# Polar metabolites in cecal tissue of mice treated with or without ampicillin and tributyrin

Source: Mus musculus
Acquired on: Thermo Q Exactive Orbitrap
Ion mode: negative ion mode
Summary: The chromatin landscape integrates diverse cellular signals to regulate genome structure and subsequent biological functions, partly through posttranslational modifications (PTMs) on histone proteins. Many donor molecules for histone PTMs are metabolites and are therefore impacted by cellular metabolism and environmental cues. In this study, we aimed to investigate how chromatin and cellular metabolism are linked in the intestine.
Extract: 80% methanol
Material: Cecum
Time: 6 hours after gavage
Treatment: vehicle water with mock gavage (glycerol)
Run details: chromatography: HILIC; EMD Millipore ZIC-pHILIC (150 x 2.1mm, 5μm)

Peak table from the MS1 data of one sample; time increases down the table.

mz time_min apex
697.481 4.89 5.5e4
468.273 4.89 4.6e4
59.014 4.92 2.9e5
303.124 4.92 2.7e5
60.977 4.92 1.5e5
61.008 4.92 9.1e4
580.362 4.92 4.7e4
241.083 4.95 4.4e5
287.088 4.95 2.5e5
117.019 4.95 8.4e4
380.974 4.95 6.1e4
776.545 4.95 7.4e4
461.163 4.95 5.0e4
127.051 4.98 5.9e4
101.094 4.98 5.8e4
325.039 4.98 4.8e4
699.496 4.98 6.2e4
61.008 5.01 1.5e5
152.083 5.01 7.8e4
800.545 5.01 5.4e4
136.052 5.04 1.6e5
134.895 5.04 4.2e4
847.590 5.04 8.8e4
806.585 5.04 7.2e4
762.508 5.04 6.2e4
792.540 5.04 5.3e4
152.046 5.07 5.5e4
85.004 5.07 4.4e4
720.498 5.08 5.1e4
227.129 5.10 8.6e4
848.600 5.11 6.3e4
822.578 5.11 4.5e4
136.052 5.13 1.9e5
285.207 5.13 7.6e4
160.063 5.13 5.4e4
158.047 5.13 4.6e4
174.079 5.13 4.5e4
832.606 5.14 8.3e4
738.509 5.14 4.6e4
90.010 5.16 1.1e5
98.036 5.16 9.2e4
84.020 5.16 6.8e4
184.025 5.16 6.3e4
196.011 5.16 5.0e4
772.528 5.17 5.9e4
114.936 5.22 1.6e5
61.009 5.22 1.4e5
724.529 5.23 5.2e4
283.191 5.25 4.4e4
280.236 5.25 4.3e4
61.008 5.28 9.1e4
241.574 5.28 6.3e4
566.035 5.29 5.3e4
60.977 5.32 1.5e5
316.135 5.32 8.9e4
91.022 5.32 7.9e4
82.030 5.35 3.9e5
120.057 5.35 3.3e5
121.052 5.35 3.2e5
134.036 5.35 3.1e5
148.052 5.35 2.6e5
131.036 5.35 2.4e5
171.068 5.35 2.3e5
147.068 5.35 2.2e5
159.068 5.35 2.1e5
105.046 5.35 2.1e5
157.052 5.35 1.9e5
186.078 5.35 1.8e5
163.063 5.35 1.7e5
138.067 5.35 1.7e5
86.025 5.35 1.6e5
81.046 5.35 1.6e5
108.057 5.35 1.6e5
108.020 5.35 1.5e5
96.009 5.35 1.5e5
134.072 5.35 1.5e5
96.057 5.35 1.4e5
69.009 5.35 1.4e5
114.020 5.35 1.4e5
173.083 5.35 1.4e5
93.010 5.35 1.2e5
144.057 5.35 1.2e5
175.062 5.35 1.0e5
161.083 5.35 1.0e5
149.047 5.35 9.7e4
162.067 5.35 9.2e4
94.005 5.35 8.9e4
116.025 5.35 8.3e4
97.041 5.35 7.5e4
162.078 5.35 7.3e4
146.036 5.35 7.3e4
213.089 5.35 7.2e4
97.004 5.35 7.1e4
160.063 5.35 6.6e4
123.020 5.35 6.5e4
164.047 5.35 6.4e4
140.047 5.35 6.0e4
160.052 5.35 5.4e4
94.041 5.35 5.3e4
166.062 5.35 4.9e4
289.128 5.35 4.9e4
120.020 5.35 4.8e4
148.063 5.35 4.8e4
58.030 5.35 4.6e4
101.036 5.35 4.4e4
115.015 5.35 4.4e4
119.025 5.35 4.4e4
117.020 5.35 4.3e4
789.298 5.35 1.9e5
787.301 5.35 1.7e5
496.930 5.35 7.2e4
594.023 5.35 5.3e4
865.311 5.35 4.7e4
146.072 5.38 1.4e5
143.035 5.38 8.4e4
138.031 5.38 8.1e4
135.031 5.38 6.3e4
315.109 5.38 5.2e4
512.943 5.38 1.3e5
801.281 5.38 1.2e5
799.011 5.38 1.1e5
826.999 5.38 6.6e4
463.993 5.38 4.9e4
114.936 5.41 1.5e5
327.218 5.41 9.7e4
99.045 5.41 4.4e4
461.003 5.41 2.1e5
828.996 5.41 1.8e5
635.136 5.41 1.6e5
633.139 5.41 1.4e5
494.932 5.41 9.3e4
637.133 5.41 4.8e4
608.056 5.41 4.7e4
432.981 5.44 3.5e5
241.072 5.44 2.4e5
296.163 5.44 5.0e4
431.987 5.44 4.3e4
461.997 5.44 4.8e5
797.014 5.44 4.5e5
514.940 5.44 1.4e5
483.152 5.44 9.6e4
832.991 5.44 9.5e4
539.976 5.44 8.3e4
774.543 5.44 6.6e4
543.969 5.44 4.7e4
802.283 5.44 4.5e4
606.059 5.44 4.3e4
287.056 5.47 3.2e5
61.008 5.47 1.4e5
581.279 5.47 3.3e5
596.021 5.47 5.6e4
747.015 5.47 5.0e4
591.028 5.47 5.0e4
761.249 5.47 4.7e4
634.143 5.47 4.6e4
745.018 5.47 4.5e4
430.984 5.50 2.7e5
261.134 5.50 2.4e5
434.978 5.50 1.4e5
349.002 5.50 7.6e4
295.156 5.50 4.5e4
587.036 5.50 1.5e5
814.557 5.50 9.9e4
597.017 5.50 9.3e4
831.997 5.50 4.8e4
91.030 5.53 2.8e5
275.131 5.53 1.0e5
256.976 5.53 5.7e4
582.282 5.53 1.2e5
622.309 5.53 9.9e4
595.021 5.53 9.0e4
544.963 5.53 6.5e4
546.283 5.53 6.0e4
142.958 5.56 1.5e5
202.108 5.56 8.5e4
144.955 5.56 5.2e4
97.030 5.56 4.9e4
613.032 5.56 2.9e5
589.032 5.56 1.6e5
567.028 5.56 1.3e5
585.305 5.56 1.3e5
617.273 5.56 1.3e5
617.026 5.56 1.2e5
544.268 5.56 9.8e4
604.043 5.56 8.9e4
450.287 5.56 4.8e4
217.018 5.59 1.9e5
206.082 5.59 6.8e4
584.017 5.59 2.9e5
523.287 5.59 1.8e5
606.039 5.59 8.6e4
188.002 5.62 2.7e5
61.008 5.62 1.2e5
234.064 5.62 6.9e4
588.011 5.62 1.1e5
467.280 5.62 9.1e4
571.022 5.62 6.8e4
582.302 5.62 4.7e4
91.030 5.65 4.8e5
66.010 5.65 2.3e5
136.052 5.65 2.1e5
159.068 5.65 1.6e5
150.067 5.65 1.5e5
93.009 5.65 1.2e5
236.093 5.65 8.5e4
172.063 5.65 6.9e4
198.078 5.65 6.8e4
160.063 5.65 5.8e4
225.089 5.65 5.4e4
253.217 5.65 5.2e4
119.061 5.65 5.0e4
152.047 5.65 4.8e4
133.060 5.65 4.8e4
200.094 5.65 4.7e4
115.015 5.65 4.6e4
212.094 5.65 4.5e4
84.021 5.65 4.5e4
110.044 5.65 4.5e4
461.110 5.65 6.4e4
60.977 5.68 1.3e5
410.289 5.68 5.3e4
271.191 5.68 4.8e4
525.000 5.68 2.6e5
483.275 5.68 1.8e5
749.049 5.68 1.6e5
496.269 5.68 4.4e4
290.136 5.71 2.4e5
172.098 5.71 8.1e4
360.239 5.71 6.1e4
208.028 5.71 5.8e4
271.061 5.71 5.3e4
171.012 5.71 4.6e4
252.020 5.71 4.6e4
590.064 5.71 3.9e5
569.273 5.71 6.9e4
547.294 5.71 6.3e4
532.337 5.71 5.9e4
753.044 5.71 5.6e4
526.997 5.71 4.9e4
441.337 5.71 4.2e4
159.103 5.74 1.6e5
282.640 5.74 1.3e5
126.997 5.74 1.2e5
463.307 5.74 2.7e5
594.058 5.74 1.5e5
581.298 5.74 1.3e5
520.268 5.74 1.2e5
573.295 5.74 1.1e5
194.049 5.77 2.1e5
61.008 5.77 1.4e5
531.333 5.77 1.5e5
233.012 5.80 9.0e4
93.010 5.80 5.9e4
138.031 5.80 4.5e4
495.273 5.81 5.1e4
282.138 5.83 3.7e5
290.638 5.83 8.4e4
124.991 5.86 4.7e5
112.017 5.86 1.5e5
283.147 5.86 1.0e5
303.124 5.86 6.6e4
552.294 5.87 8.9e4
121.030 5.89 2.0e5
324.133 5.89 1.0e5
273.128 5.89 5.4e4
548.263 5.90 5.7e4
91.030 5.92 4.2e5
113.024 5.92 2.6e5
131.036 5.92 2.3e5
136.052 5.92 2.0e5
60.977 5.92 1.4e5
191.058 5.92 7.6e4
162.078 5.92 7.1e4
602.046 5.93 8.4e4
572.218 5.93 6.6e4
572.264 5.93 5.0e4
110.982 5.95 8.2e4
111.058 5.95 8.1e4
282.120 5.95 8.0e4
151.013 5.95 6.7e4
271.119 5.95 5.2e4
519.308 5.96 3.8e5
443.257 5.96 1.3e5
600.049 5.96 7.1e4
565.249 5.96 6.8e4
528.272 5.96 4.5e4
383.081 5.98 3.0e5
87.072 5.98 1.5e5
61.008 5.98 1.3e5
125.024 5.98 7.2e4
83.991 5.98 5.8e4
327.218 5.98 4.3e4
540.294 5.99 6.5e4
72.992 6.01 3.3e5
66.010 6.01 3.1e5
116.929 6.01 2.9e5
69.009 6.01 2.3e5
122.036 6.01 2.2e5
59.985 6.01 1.5e5
316.117 6.01 1.4e5
204.034 6.01 1.2e5
208.986 6.01 1.2e5
67.030 6.01 1.1e5
94.005 6.01 1.1e5
242.013 6.01 1.0e5
218.997 6.01 9.0e4
216.070 6.01 8.3e4
168.067 6.01 6.6e4
133.992 6.01 6.3e4
495.333 6.02 2.0e5
527.269 6.02 1.2e5
615.316 6.02 7.4e4
524.264 6.02 4.9e4
543.333 6.02 4.4e4
68.014 6.04 3.7e5
87.019 6.04 1.5e5
337.039 6.04 1.2e5
126.031 6.04 1.0e5
294.993 6.04 8.5e4
251.129 6.04 7.3e4
207.051 6.04 6.2e4
236.005 6.04 5.6e4
179.002 6.04 4.9e4
582.336 6.05 5.7e4
546.247 6.05 4.5e4
158.082 6.07 1.4e5
198.041 6.07 1.3e5
126.002 6.07 1.2e5
142.026 6.07 6.0e4
174.041 6.07 5.0e4
84.021 6.07 4.3e4
666.459 6.08 7.5e4
564.259 6.08 4.6e4
590.029 6.08 4.5e4
72.992 6.10 2.8e5
128.018 6.10 1.6e5
229.039 6.10 5.6e4
581.333 6.11 1.6e5
161.083 6.13 5.3e4
500.268 6.14 1.0e5
644.323 6.14 4.8e4
111.009 6.16 3.5e5
114.936 6.16 1.5e5
215.050 6.16 1.4e5
227.067 6.19 2.3e5
273.072 6.19 1.3e5
93.010 6.19 9.1e4
425.291 6.19 6.3e4
465.322 6.20 3.8e5
635.356 6.20 1.7e5
552.272 6.20 9.3e4
592.024 6.20 4.4e4
220.065 6.22 6.8e4
116.035 6.22 5.6e4
237.091 6.22 5.0e4
119.025 6.22 4.6e4
200.094 6.22 4.5e4
475.268 6.22 1.4e5
192.067 6.25 3.4e5
618.368 6.25 3.1e5
853.524 6.25 1.2e5
607.294 6.25 7.7e4
439.270 6.25 7.7e4
630.307 6.25 6.5e4
144.057 6.28 1.0e5
172.063 6.28 6.8e4
164.047 6.28 6.4e4
85.066 6.28 5.1e4
117.021 6.28 4.4e4
551.269 6.28 2.9e5
530.280 6.28 1.2e5
544.307 6.28 7.6e4
507.206 6.28 7.3e4
700.339 6.28 7.3e4
801.551 6.28 4.6e4
194.013 6.31 3.3e5
122.036 6.31 1.3e5
233.013 6.31 1.1e5
107.038 6.31 7.3e4
116.025 6.31 6.6e4
135.068 6.31 5.5e4
837.550 6.31 2.7e5
466.326 6.31 1.3e5
619.372 6.31 1.2e5
491.242 6.31 9.3e4
469.227 6.31 8.8e4
567.317 6.31 6.2e4
567.263 6.31 5.0e4
61.008 6.34 1.4e5
283.146 6.34 1.3e5
220.018 6.34 7.9e4
191.058 6.34 6.7e4
150.031 6.34 6.1e4
235.117 6.34 6.0e4
119.976 6.34 4.6e4
157.087 6.34 4.5e4
82.041 6.37 4.2e5
57.976 6.37 3.0e5
471.242 6.38 4.3e5
621.268 6.38 6.0e4
